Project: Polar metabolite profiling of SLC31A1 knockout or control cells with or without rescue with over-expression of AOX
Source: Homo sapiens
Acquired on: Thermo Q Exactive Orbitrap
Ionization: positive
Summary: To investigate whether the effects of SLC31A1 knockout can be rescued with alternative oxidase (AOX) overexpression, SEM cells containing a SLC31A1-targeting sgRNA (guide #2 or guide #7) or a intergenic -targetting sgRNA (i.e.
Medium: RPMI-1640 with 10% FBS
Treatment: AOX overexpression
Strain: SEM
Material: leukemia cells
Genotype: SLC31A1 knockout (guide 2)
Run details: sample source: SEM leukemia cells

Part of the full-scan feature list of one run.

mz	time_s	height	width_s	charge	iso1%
182.190	57	9.9e4	58	1	18
766.555	88	3.1e5	6	-	-
577.517	89	2.6e5	8	1	39
885.542	89	2.2e5	9	1	80
884.537	89	1.9e5	11	-	-
909.542	89	1.7e5	8	-	-
385.273	89	1.6e5	11	-	-
339.288	89	1.5e5	8	-	-
834.524	89	7.2e4	6	-	-
862.549	89	6.7e4	6	-	-
918.368	91	3.6e5	7	1	55
605.549	91	2.2e5	7	1	40
625.515	91	2.1e5	12	-	-
603.534	91	1.9e5	10	1	35
901.339	91	1.8e5	9	-	-
943.412	91	1.8e5	6	-	-
876.552	91	1.6e5	10	1	60
577.308	91	1.6e5	8	-	-
932.619	91	1.5e5	12	-	-
100.509	91	1.5e5	7	-	-
930.603	91	1.4e5	8	1	67
928.588	91	1.2e5	9	1	58
179.126	91	9.0e4	106	-	-
280.263	91	7.4e4	6	-	-
863.557	91	6.6e4	10	-	-
575.501	91	4.8e4	6	-	-
880.583	92	3.1e5	9	1	64
869.365	92	3.0e5	7	1	51
882.598	92	2.9e5	10	1	57
886.396	92	2.5e5	7	1	62
90.065	92	2.4e5	4	-	-
721.502	92	2.3e5	10	-	-
676.296	92	2.2e5	7	-	-
695.353	92	2.0e5	6	-	-
637.301	92	1.6e5	10	-	-
672.270	92	1.5e5	7	-	-
536.504	92	1.3e5	9	-	-
89.952	92	1.2e5	7	-	-
87.621	92	1.1e5	16	-	-
84.395	92	1.0e5	18	-	-
85.170	92	8.5e4	4	-	-
646.254	92	6.0e4	7	-	-
716.518	94	3.4e5	12	1	57
804.548	94	3.2e5	13	-	-
691.308	94	2.9e5	7	-	-
722.506	94	2.7e5	9	-	-
90.177	94	2.5e5	7	-	-
466.174	94	2.4e5	9	-	-
742.570	94	2.4e5	31	-	-
520.508	94	2.3e5	9	-	-
884.608	94	2.2e5	15	-	-
684.197	94	2.0e5	10	-	-
820.578	94	2.0e5	15	1	49
85.394	94	1.9e5	13	-	-
279.159	94	1.8e5	15	-	-
738.538	94	1.7e5	13	1	43
685.196	94	1.6e5	9	-	-
446.992	94	1.5e5	9	-	-
878.565	94	1.3e5	9	1	67
728.517	94	1.3e5	15	-	-
778.531	94	1.2e5	7	-	-
658.289	94	1.2e5	6	-	-
686.196	94	1.2e5	10	-	-
864.566	94	1.2e5	12	-	-
610.179	94	1.1e5	12	-	-
80.502	94	1.1e5	7	-	-
83.617	94	9.9e4	38	-	-
85.505	94	9.9e4	7	-	-
690.502	94	9.9e4	10	-	-
562.348	94	9.3e4	10	-	-
775.539	94	9.1e4	9	-	-
92.620	94	8.9e4	6	-	-
780.582	95	3.5e5	53	-	-
470.067	95	1.5e5	28	-	-
313.143	95	1.4e5	34	-	-
303.231	95	1.3e5	9	-	-
764.550	95	1.1e5	15	-	-
245.194	95	8.9e4	9	-	-
93.068	95	7.5e4	7	-	-
87.733	95	6.4e4	9	-	-
275.113	97	3.5e5	10	-	-
354.336	97	2.4e5	12	-	-
89.953	97	2.4e5	10	-	-
824.610	97	2.3e5	30	1	60
433.330	97	2.2e5	32	-	-
417.335	97	2.2e5	12	-	-
421.317	97	2.0e5	10	-	-
758.214	97	1.6e5	12	-	-
89.618	97	1.5e5	12	-	-
444.379	97	1.5e5	21	-	-
714.537	97	1.4e5	10	-	-
401.206	97	1.4e5	16	-	-
88.288	97	1.4e5	10	-	-
85.398	97	1.3e5	18	-	-
322.294	97	1.3e5	36	-	-
502.041	97	1.3e5	13	-	-
886.621	97	1.2e5	12	-	-
82.951	97	1.1e5	6	-	-
305.268	97	9.7e4	16	-	-
313.321	97	9.5e4	10	-	-
